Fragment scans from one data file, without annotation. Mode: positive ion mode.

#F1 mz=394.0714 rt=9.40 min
|Product m/z|rel. int. (%)|
|-----|-----|
|70.0665|26|
|116.0697|100|
|279.0926|6|

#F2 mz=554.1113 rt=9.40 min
|Product m/z|rel. int. (%)|
|-----|-----|
|376.0332|3|
|424.0486|3|
|494.1185|3|
|509.0783|47|
|554.1134|100|

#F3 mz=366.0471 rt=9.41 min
|Product m/z|rel. int. (%)|
|-----|-----|
|70.0608|5|
|70.0643|19|
|109.0993|4|
|116.0699|100|
|153.9085|4|
|160.0364|5|
|181.1523|4|
|228.0155|4|
|251.0670|5|
|269.0730|23|

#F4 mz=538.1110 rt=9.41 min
|Product m/z|rel. int. (%)|
|-----|-----|
|116.0696|12|
|147.0719|35|
|176.8785|24|
|223.0812|35|
|281.0479|63|
|282.0529|35|
|283.0502|59|
|328.9572|35|
|417.0433|35|
|538.1095|100|

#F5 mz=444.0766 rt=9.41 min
|Product m/z|rel. int. (%)|
|-----|-----|
|70.0608|3|
|70.0655|9|
|116.0714|100|

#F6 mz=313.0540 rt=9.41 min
|Product m/z|rel. int. (%)|
|-----|-----|
|70.0643|100|
|86.0943|6|
|110.0728|6|
|116.0729|48|
|145.0548|6|
|160.0310|15|
|175.9957|7|
|176.0050|15|
|198.0564|22|
|217.0825|6|

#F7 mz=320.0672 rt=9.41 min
|Product m/z|rel. int. (%)|
|-----|-----|
|70.0667|33|
|98.9754|67|
|113.0597|33|
|116.0714|100|
|123.0805|29|

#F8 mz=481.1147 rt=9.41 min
|Product m/z|rel. int. (%)|
|-----|-----|
|70.0666|14|
|116.0684|100|

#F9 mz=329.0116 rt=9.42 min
|Product m/z|rel. int. (%)|
|-----|-----|
|80.9744|3|
|98.9837|100|
|100.9894|2|
|176.0087|3|
|191.9859|3|
|214.0364|2|

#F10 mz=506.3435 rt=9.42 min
|Product m/z|rel. int. (%)|
|-----|-----|
|70.0620|3|
|70.0690|8|
|116.0730|100|
|137.0197|2|
|141.1120|32|
|144.9620|2|
|239.1172|3|
|276.0807|8|
|363.0796|2|

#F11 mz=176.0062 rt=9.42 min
|Product m/z|rel. int. (%)|
|-----|-----|
|59.0602|49|
|103.0151|43|
|118.0852|100|

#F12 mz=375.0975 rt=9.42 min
|Product m/z|rel. int. (%)|
|-----|-----|
|42.0359|29|
|78.9562|67|
|87.0431|29|
|115.0416|67|
|117.0755|33|
|162.8972|29|
|176.0070|100|
|333.1206|29|

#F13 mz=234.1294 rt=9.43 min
|Product m/z|rel. int. (%)|
|-----|-----|
|45.0351|26|
|55.0527|19|
|70.0655|100|
|83.0488|70|
|88.0748|17|
|101.0600|32|
|111.0433|88|
|123.0556|26|
|155.0713|93|
|173.0807|54|

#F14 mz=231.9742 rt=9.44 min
|Product m/z|rel. int. (%)|
|-----|-----|
|70.0655|100|
|71.0682|50|
|78.9499|3|
|94.9301|13|
|116.0729|54|
|117.0724|41|
|168.0684|3|

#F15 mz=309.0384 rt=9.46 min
|Product m/z|rel. int. (%)|
|-----|-----|
|59.0591|14|
|71.0904|2|
|122.0690|50|
|146.9169|3|
|170.0613|100|
|188.0735|34|

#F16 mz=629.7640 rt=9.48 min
|Product m/z|rel. int. (%)|
|-----|-----|
|99.9228|16|
|176.8760|100|
|335.8978|16|
|370.7493|39|
|505.9362|16|

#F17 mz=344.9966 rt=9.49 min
|Product m/z|rel. int. (%)|
|-----|-----|
|98.9794|19|
|150.9192|8|
|191.9778|100|
|217.0779|8|

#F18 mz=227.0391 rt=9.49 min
|Product m/z|rel. int. (%)|
|-----|-----|
|43.0173|17|
|83.0807|20|
|91.0522|17|
|100.1075|100|
|107.0576|17|

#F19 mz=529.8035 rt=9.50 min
|Product m/z|rel. int. (%)|
|-----|-----|
|176.8713|100|
|193.9812|9|
|278.8281|10|
|315.9111|9|

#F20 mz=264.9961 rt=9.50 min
|Product m/z|rel. int. (%)|
|-----|-----|
|118.0838|100|
|248.1259|100|

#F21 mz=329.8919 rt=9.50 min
|Product m/z|rel. int. (%)|
|-----|-----|
|91.0536|16|
|94.9301|16|
|94.9328|34|
|98.9837|84|
|116.0714|34|
|141.1035|14|
|170.1497|14|
|176.8770|100|

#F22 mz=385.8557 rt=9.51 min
|Product m/z|rel. int. (%)|
|-----|-----|
|70.0605|49|
|116.0620|49|
|163.0309|43|
|176.8709|100|
|197.0779|43|

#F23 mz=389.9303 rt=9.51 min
|Product m/z|rel. int. (%)|
|-----|-----|
|40.9618|4|
|94.9279|43|
|176.8761|27|
|191.9792|100|
|193.9785|76|

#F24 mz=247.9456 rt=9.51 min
|Product m/z|rel. int. (%)|
|-----|-----|
|77.0359|8|
|94.9300|100|
|193.0425|8|

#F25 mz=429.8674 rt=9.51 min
|Product m/z|rel. int. (%)|
|-----|-----|
|116.0729|25|
|155.1377|7|
|176.8752|100|
|276.8269|16|
|337.2088|7|

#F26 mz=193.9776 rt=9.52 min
|Product m/z|rel. int. (%)|
|-----|-----|
|40.9614|100|
|156.0858|6|

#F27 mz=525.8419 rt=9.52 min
|Product m/z|rel. int. (%)|
|-----|-----|
|176.8724|100|
|191.9772|3|
|314.7720|3|
|330.0595|3|

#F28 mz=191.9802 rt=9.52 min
|Product m/z|rel. int. (%)|
|-----|-----|
|106.0583|100|

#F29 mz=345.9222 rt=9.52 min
|Product m/z|rel. int. (%)|
|-----|-----|
|80.9730|3|
|94.9300|17|
|98.9836|100|
|163.0777|2|

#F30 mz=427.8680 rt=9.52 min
|Product m/z|rel. int. (%)|
|-----|-----|
|116.0757|6|
|176.8749|100|
|181.2218|6|

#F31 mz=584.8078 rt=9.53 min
|Product m/z|rel. int. (%)|
|-----|-----|
|94.9273|18|
|136.9407|18|
|176.8769|100|
|178.8805|37|
|192.9101|37|
|276.8640|16|
|290.8728|18|
|578.6647|16|

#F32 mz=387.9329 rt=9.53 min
|Product m/z|rel. int. (%)|
|-----|-----|
|94.9286|3|
|101.0626|5|
|111.0431|8|
|129.0552|14|
|136.9405|5|
|191.9798|100|

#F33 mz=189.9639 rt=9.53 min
|Product m/z|rel. int. (%)|
|-----|-----|
|133.0652|100|

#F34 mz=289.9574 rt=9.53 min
|Product m/z|rel. int. (%)|
|-----|-----|
|189.9677|13|
|191.9817|100|

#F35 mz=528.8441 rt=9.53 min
|Product m/z|rel. int. (%)|
|-----|-----|
|136.9372|100|
|176.8710|3|
|178.8765|3|
|234.9120|57|
|332.8995|3|

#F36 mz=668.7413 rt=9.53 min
|Product m/z|rel. int. (%)|
|-----|-----|
|176.8760|100|
|178.8684|32|
|314.7769|5|
|330.8091|19|
|372.8266|11|
|374.7548|3|
|374.8254|8|
|412.7630|34|
|414.7632|3|
|428.7893|15|

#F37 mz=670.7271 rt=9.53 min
|Product m/z|rel. int. (%)|
|-----|-----|
|176.8723|78|
|178.8703|28|
|314.7818|28|
|330.8167|23|
|332.8097|28|
|370.7548|86|
|412.7659|100|
|414.7632|23|
|430.7929|17|
|468.7253|23|

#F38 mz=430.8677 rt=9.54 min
|Product m/z|rel. int. (%)|
|-----|-----|
|136.9403|100|
|234.9160|6|

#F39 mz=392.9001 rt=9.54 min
|Product m/z|rel. int. (%)|
|-----|-----|
|149.0191|33|
|176.8671|33|
|176.8764|100|

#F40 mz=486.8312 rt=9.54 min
|Product m/z|rel. int. (%)|
|-----|-----|
|94.9299|100|
|136.9405|24|
|160.8960|10|
|176.8860|24|
|192.9040|59|
|192.9858|35|
|290.8796|12|
|298.7988|10|
|416.7195|10|

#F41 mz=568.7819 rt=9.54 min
|Product m/z|rel. int. (%)|
|-----|-----|
|136.9405|3|
|176.8748|100|
|290.9802|2|
|316.7789|3|
|370.7308|3|

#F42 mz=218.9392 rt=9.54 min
|Product m/z|rel. int. (%)|
|-----|-----|
|93.0695|100|
|130.0612|100|
|186.0997|100|

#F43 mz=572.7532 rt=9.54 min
|Product m/z|rel. int. (%)|
|-----|-----|
|138.9357|6|
|176.8749|100|
|178.8729|26|
|265.0084|6|
|314.7899|68|
|332.8231|6|
|400.7602|6|
|412.7578|13|
|550.6708|6|

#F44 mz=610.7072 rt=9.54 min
|Product m/z|rel. int. (%)|
|-----|-----|
|176.8705|40|
|221.0823|30|
|281.0475|50|
|314.7894|30|
|316.9184|20|
|355.0752|100|
|356.0645|50|
|370.7441|40|
|414.7519|20|
|454.7132|20|

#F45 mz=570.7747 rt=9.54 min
|Product m/z|rel. int. (%)|
|-----|-----|
|110.0388|10|
|176.8806|100|
|178.8674|22|
|238.9022|10|
|316.7867|10|
|330.8022|22|
|370.7582|11|
|468.7289|10|

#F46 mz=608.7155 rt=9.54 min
|Product m/z|rel. int. (%)|
|-----|-----|
|94.9272|41|
|142.9371|12|
|176.8729|100|
|178.8728|41|
|232.8313|12|
|314.7847|92|
|388.7125|12|
|412.7490|41|
|452.6725|14|
|454.6862|28|

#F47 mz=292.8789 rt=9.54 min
|Product m/z|rel. int. (%)|
|-----|-----|
|94.9221|17|
|94.9289|100|
|96.9265|84|
|149.0268|14|

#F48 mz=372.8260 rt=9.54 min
|Product m/z|rel. int. (%)|
|-----|-----|
|176.8671|22|
|176.8745|100|
|178.8725|12|

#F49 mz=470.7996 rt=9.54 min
|Product m/z|rel. int. (%)|
|-----|-----|
|94.9299|2|
|176.8786|100|
|178.8691|2|

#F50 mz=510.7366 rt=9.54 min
|Product m/z|rel. int. (%)|
|-----|-----|
|140.9349|7|
|176.8747|100|
|236.8357|7|
|314.7746|25|
|454.6799|8|
|454.6919|17|
|494.1328|7|

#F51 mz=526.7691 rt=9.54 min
|Product m/z|rel. int. (%)|
|-----|-----|
|136.9406|29|
|176.8730|100|
|288.1447|29|
|300.8150|33|
|327.1891|33|
|429.0947|29|

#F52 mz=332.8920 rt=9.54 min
|Product m/z|rel. int. (%)|
|-----|-----|
|136.9389|100|

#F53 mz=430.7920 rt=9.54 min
|Product m/z|rel. int. (%)|
|-----|-----|
|136.9420|100|
|234.9160|13|

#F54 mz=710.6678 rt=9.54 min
|Product m/z|rel. int. (%)|
|-----|-----|
|176.8769|50|
|356.8622|50|
|414.7438|24|
|414.7695|50|
|452.6879|100|
|452.7148|75|
|470.7323|50|
|508.6570|24|
|512.7081|24|
|550.6381|50|

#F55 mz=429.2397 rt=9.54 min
|Product m/z|rel. int. (%)|
|-----|-----|
|147.0672|100|
|311.0243|100|

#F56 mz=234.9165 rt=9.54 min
|Product m/z|rel. int. (%)|
|-----|-----|
|55.0536|11|
|111.0431|12|
|124.0626|11|
|136.9389|100|
|156.0700|25|
|174.0784|12|
|178.8785|25|

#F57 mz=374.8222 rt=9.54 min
|Product m/z|rel. int. (%)|
|-----|-----|
|176.8770|100|
|178.8750|7|
|276.8292|4|

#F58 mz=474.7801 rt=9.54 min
|Product m/z|rel. int. (%)|
|-----|-----|
|176.8748|100|
|178.8728|11|

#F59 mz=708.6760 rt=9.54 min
|Product m/z|rel. int. (%)|
|-----|-----|
|176.8742|100|
|316.7785|16|
|316.9108|49|
|370.7359|16|
|370.7494|65|
|412.7545|16|
|414.7432|33|
|468.6797|16|
|468.7344|81|
|512.7299|81|

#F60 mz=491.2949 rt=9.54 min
|Product m/z|rel. int. (%)|
|-----|-----|
|116.0638|5|
|160.9070|4|
|176.8789|37|
|193.9833|4|
|338.8025|5|
|403.9712|4|
|491.2914|100|

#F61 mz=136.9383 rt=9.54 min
|Product m/z|rel. int. (%)|
|-----|-----|
|110.0110|100|

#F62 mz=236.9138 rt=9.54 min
|Product m/z|rel. int. (%)|
|-----|-----|
|40.9597|100|
|107.0881|7|
|120.1014|25|
|123.0415|7|
|161.1312|7|

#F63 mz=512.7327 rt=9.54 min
|Product m/z|rel. int. (%)|
|-----|-----|
|133.0893|8|
|136.9407|33|
|176.8732|100|
|178.8749|25|
|207.0372|7|
|218.9422|17|
|314.7702|8|
|314.7802|33|
|370.7528|17|
|414.7268|8|

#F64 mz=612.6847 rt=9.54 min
|Product m/z|rel. int. (%)|
|-----|-----|
|176.8806|63|
|196.8381|13|
|276.8267|13|
|341.0315|13|
|357.0637|47|
|422.3716|13|
|444.6864|31|
|452.6939|100|
|470.7080|15|
|514.6729|13|

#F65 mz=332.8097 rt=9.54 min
|Product m/z|rel. int. (%)|
|-----|-----|
|98.9848|7|
|123.0427|3|
|136.9387|100|
|173.1355|3|
|176.8745|10|

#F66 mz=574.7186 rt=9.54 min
|Product m/z|rel. int. (%)|
|-----|-----|
|176.8713|100|
|178.8730|40|
|279.9441|17|
|314.7901|100|
|316.7867|80|
|348.1085|17|
|370.7582|100|
|372.7488|60|
|412.7723|40|
|436.7094|20|

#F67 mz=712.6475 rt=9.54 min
|Product m/z|rel. int. (%)|
|-----|-----|
|176.8769|100|
|292.8523|21|
|396.7912|24|
|421.2510|21|
|452.6999|75|
|454.6868|50|
|472.7065|50|
|508.6539|75|
|550.6382|24|
|606.6095|24|

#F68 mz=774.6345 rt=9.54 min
|Product m/z|rel. int. (%)|
|-----|-----|
|176.8727|24|
|452.7107|21|
|472.7084|24|
|508.6653|75|
|535.6777|21|
|552.6696|75|
|590.6087|50|
|606.5942|24|
|606.6392|100|
|715.4069|24|

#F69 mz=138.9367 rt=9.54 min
|Product m/z|rel. int. (%)|
|-----|-----|
|40.9606|100|
|94.9300|8|

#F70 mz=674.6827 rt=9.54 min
|Product m/z|rel. int. (%)|
|-----|-----|
|176.8712|25|
|370.7472|8|
|372.7539|17|
|414.7150|8|
|452.7055|100|
|454.6924|25|
|468.7286|8|
|508.6693|25|
|550.6312|8|
|550.6773|25|

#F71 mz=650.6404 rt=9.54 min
|Product m/z|rel. int. (%)|
|-----|-----|
|178.8667|100|
|370.7605|43|
|452.6907|100|
|482.6946|49|
|550.6711|43|
|594.5814|49|

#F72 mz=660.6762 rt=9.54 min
|Product m/z|rel. int. (%)|
|-----|-----|
|353.3438|21|
|436.7504|50|
|492.6508|24|
|492.6819|100|
|646.5986|21|

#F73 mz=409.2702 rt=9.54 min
|Product m/z|rel. int. (%)|
|-----|-----|
|141.1120|87|
|176.8752|100|

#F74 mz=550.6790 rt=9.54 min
|Product m/z|rel. int. (%)|
|-----|-----|
|176.8748|100|
|192.9118|14|
|452.6904|33|

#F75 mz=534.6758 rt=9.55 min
|Product m/z|rel. int. (%)|
|-----|-----|
|150.0552|4|
|176.8765|100|
|178.8651|4|
|178.8726|13|
|192.9116|4|
|314.7720|4|
|314.7844|21|

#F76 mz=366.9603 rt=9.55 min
|Product m/z|rel. int. (%)|
|-----|-----|
|59.0592|100|
|107.0880|12|

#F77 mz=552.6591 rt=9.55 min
|Product m/z|rel. int. (%)|
|-----|-----|
|94.9273|8|
|176.8750|100|
|178.8862|20|
|296.0995|8|
|314.7851|20|
|399.7502|8|
|452.7029|39|
|459.8369|8|

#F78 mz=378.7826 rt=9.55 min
|Product m/z|rel. int. (%)|
|-----|-----|
|129.0603|9|
|176.8659|10|
|176.8696|52|
|178.8751|100|

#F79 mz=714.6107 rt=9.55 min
|Product m/z|rel. int. (%)|
|-----|-----|
|140.9152|6|
|176.8732|37|
|178.8805|6|
|396.7633|7|
|418.8591|6|
|510.6679|22|
|554.6678|15|
|590.5760|22|
|590.6101|100|
|608.6080|7|

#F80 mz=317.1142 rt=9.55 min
|Product m/z|rel. int. (%)|
|-----|-----|
|102.0947|4|
|136.9374|67|
|166.9627|4|
|176.8732|27|
|178.8749|100|

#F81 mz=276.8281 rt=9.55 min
|Product m/z|rel. int. (%)|
|-----|-----|
|94.9287|8|
|96.9276|3|
|176.8769|100|
|178.8674|15|

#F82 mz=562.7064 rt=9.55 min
|Product m/z|rel. int. (%)|
|-----|-----|
|157.0940|42|
|176.8681|100|
|301.8097|42|
|356.7655|50|
|402.8821|42|
|438.7066|100|
|515.2925|42|

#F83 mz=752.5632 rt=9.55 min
|Product m/z|rel. int. (%)|
|-----|-----|
|176.8724|33|
|494.7586|29|
|590.5770|33|
|590.6315|33|
|610.6246|29|
|646.5596|100|

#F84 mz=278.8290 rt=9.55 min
|Product m/z|rel. int. (%)|
|-----|-----|
|57.0702|16|
|149.0214|100|
|178.8751|2|

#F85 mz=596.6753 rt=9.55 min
|Product m/z|rel. int. (%)|
|-----|-----|
|370.7194|88|
|400.7650|88|
|428.6786|100|

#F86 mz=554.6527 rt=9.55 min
|Product m/z|rel. int. (%)|
|-----|-----|
|176.8694|100|
|178.8749|100|
|355.0732|43|
|358.8099|49|
|373.0982|43|
|454.6838|100|

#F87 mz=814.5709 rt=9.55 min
|Product m/z|rel. int. (%)|
|-----|-----|
|302.8062|17|
|469.3912|17|
|550.7074|40|
|590.6306|20|
|592.6163|100|
|594.6122|20|
|609.6051|20|
|632.6315|20|
|646.5766|80|
|690.5731|20|

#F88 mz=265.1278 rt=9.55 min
|Product m/z|rel. int. (%)|
|-----|-----|
|122.0727|100|
|192.0485|100|

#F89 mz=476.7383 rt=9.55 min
|Product m/z|rel. int. (%)|
|-----|-----|
|176.8750|100|
|178.8730|8|
|314.7852|31|
|334.9148|2|
|370.7474|8|

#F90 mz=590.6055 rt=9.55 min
|Product m/z|rel. int. (%)|
|-----|-----|
|176.8736|100|
|276.8275|7|
|361.9026|7|
|436.7695|8|
|452.7015|76|

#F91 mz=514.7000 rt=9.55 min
|Product m/z|rel. int. (%)|
|-----|-----|
|136.9407|12|
|176.8750|100|
|178.8749|12|
|314.7876|15|
|316.7842|6|

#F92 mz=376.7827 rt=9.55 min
|Product m/z|rel. int. (%)|
|-----|-----|
|136.9407|2|
|176.8750|100|
|178.8749|10|

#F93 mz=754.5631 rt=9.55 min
|Product m/z|rel. int. (%)|
|-----|-----|
|550.7401|88|
|592.5786|100|
|594.6394|100|
|698.5732|100|

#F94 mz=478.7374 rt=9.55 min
|Product m/z|rel. int. (%)|
|-----|-----|
|162.8989|5|
|176.8733|36|
|178.8713|37|
|316.7895|100|
|355.0656|6|
|356.0680|11|

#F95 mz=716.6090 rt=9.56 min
|Product m/z|rel. int. (%)|
|-----|-----|
|176.8694|67|
|332.8105|29|
|396.7745|33|
|452.7596|67|
|454.7047|33|
|512.6510|67|
|534.6860|33|
|575.5209|67|
|592.5514|33|
|592.6299|100|

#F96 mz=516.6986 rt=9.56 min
|Product m/z|rel. int. (%)|
|-----|-----|
|94.9341|6|
|158.0443|3|
|176.8713|100|
|178.8468|3|
|178.8749|31|
|183.0070|3|
|298.8017|3|

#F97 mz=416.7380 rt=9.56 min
|Product m/z|rel. int. (%)|
|-----|-----|
|122.9279|32|
|136.9374|32|
|176.8769|100|
|178.8730|81|
|254.8996|14|
|337.0230|14|

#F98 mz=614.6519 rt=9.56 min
|Product m/z|rel. int. (%)|
|-----|-----|
|176.8769|100|
|178.8730|12|
|284.0380|5|
|314.8399|12|
|416.7374|6|
|416.8634|6|
|446.6705|12|
|452.6970|25|
|454.6898|12|
|508.6729|12|

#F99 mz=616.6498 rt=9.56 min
|Product m/z|rel. int. (%)|
|-----|-----|
|139.9229|17|
|176.8750|100|
|314.8499|60|
|316.8467|40|
|396.7912|100|
|452.6909|40|
|452.7119|20|
|454.6778|60|
|456.7170|40|
|510.6616|40|

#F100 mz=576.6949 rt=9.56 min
|Product m/z|rel. int. (%)|
|-----|-----|
|136.9407|7|
|176.8750|100|
|264.2601|7|
|314.7802|16|
|370.7420|8|
|372.7515|16|
|414.7553|7|
|452.6969|39|
|524.2254|7|

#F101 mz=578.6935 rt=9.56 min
|Product m/z|rel. int. (%)|
|-----|-----|
|138.9175|13|
|176.8731|100|
|178.8729|27|
|314.7949|13|
|338.8124|12|
|372.7486|27|
|416.9548|12|
|452.7056|27|
|454.6955|40|

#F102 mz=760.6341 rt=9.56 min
|Product m/z|rel. int. (%)|
|-----|-----|
|297.1066|17|
|430.0627|20|
|494.7072|17|
|508.8749|17|
|574.6425|100|
|592.6534|20|
|716.5603|17|

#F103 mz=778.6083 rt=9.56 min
|Product m/z|rel. int. (%)|
|-----|-----|
|176.8712|15|
|176.8842|7|
|592.6125|100|
|610.6337|15|
|761.7426|6|

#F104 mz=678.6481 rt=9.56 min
|Product m/z|rel. int. (%)|
|-----|-----|
|94.9314|6|
|176.8732|34|
|178.8730|14|
|314.8000|6|
|454.6898|27|
|471.9261|6|
|510.6584|100|
|554.6414|7|

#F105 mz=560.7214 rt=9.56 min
|Product m/z|rel. int. (%)|
|-----|-----|
|176.8694|33|
|318.7872|29|
|354.7667|33|
|436.7152|100|

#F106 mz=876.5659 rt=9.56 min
|Product m/z|rel. int. (%)|
|-----|-----|
|94.9328|17|
|176.8770|40|
|511.1027|17|
|590.5526|20|
|592.6236|40|
|618.8005|17|
|646.5735|100|
|646.6020|80|
|690.5699|60|
|690.6141|40|

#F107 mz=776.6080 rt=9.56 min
|Product m/z|rel. int. (%)|
|-----|-----|
|176.8638|5|
|176.8732|22|
|454.6928|5|
|508.6666|11|
|510.6775|16|
|552.6578|16|
|554.6613|11|
|590.6136|100|
|592.6095|16|
|608.6392|22|

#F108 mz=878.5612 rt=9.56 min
|Product m/z|rel. int. (%)|
|-----|-----|
|591.6376|12|
|636.6821|14|
|646.6024|14|
|648.5693|100|
|691.5474|14|
|692.5806|29|

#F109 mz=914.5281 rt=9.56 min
|Product m/z|rel. int. (%)|
|-----|-----|
|636.6057|17|
|666.5119|20|
|726.2651|17|
|728.5085|100|
|728.5426|60|
|746.5228|40|
|914.5305|20|

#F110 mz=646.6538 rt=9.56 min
|Product m/z|rel. int. (%)|
|-----|-----|
|176.8658|24|
|176.8752|100|
|390.8124|21|
|528.7060|21|
|590.5969|50|

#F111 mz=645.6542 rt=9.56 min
|Product m/z|rel. int. (%)|
|-----|-----|
|85.0277|43|
|176.8657|100|
|521.9702|43|

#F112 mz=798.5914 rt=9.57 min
|Product m/z|rel. int. (%)|
|-----|-----|
|524.6822|17|
|630.6122|100|
|700.5772|17|

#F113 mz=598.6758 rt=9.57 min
|Product m/z|rel. int. (%)|
|-----|-----|
|148.0756|43|
|176.8767|100|
|282.0435|43|
|436.7234|49|
|456.7254|43|

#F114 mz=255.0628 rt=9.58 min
|Product m/z|rel. int. (%)|
|-----|-----|
|181.0917|29|
|219.3907|67|
|219.9749|100|
|221.9056|33|
|223.4378|33|

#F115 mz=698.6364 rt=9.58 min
|Product m/z|rel. int. (%)|
|-----|-----|
|176.8661|67|
|295.1019|29|
|494.6656|33|
|519.1459|33|
|542.9779|29|
|574.6382|100|
|636.5277|29|

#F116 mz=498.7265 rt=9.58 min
|Product m/z|rel. int. (%)|
|-----|-----|
|94.9301|67|
|176.8714|100|
|179.2561|29|

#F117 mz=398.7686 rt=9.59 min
|Product m/z|rel. int. (%)|
|-----|-----|
|160.8999|15|
|176.8770|100|
|298.8019|18|

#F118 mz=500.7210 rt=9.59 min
|Product m/z|rel. int. (%)|
|-----|-----|
|69.0323|29|
|149.0174|67|
|176.8709|33|
|176.8783|100|
|286.1001|29|
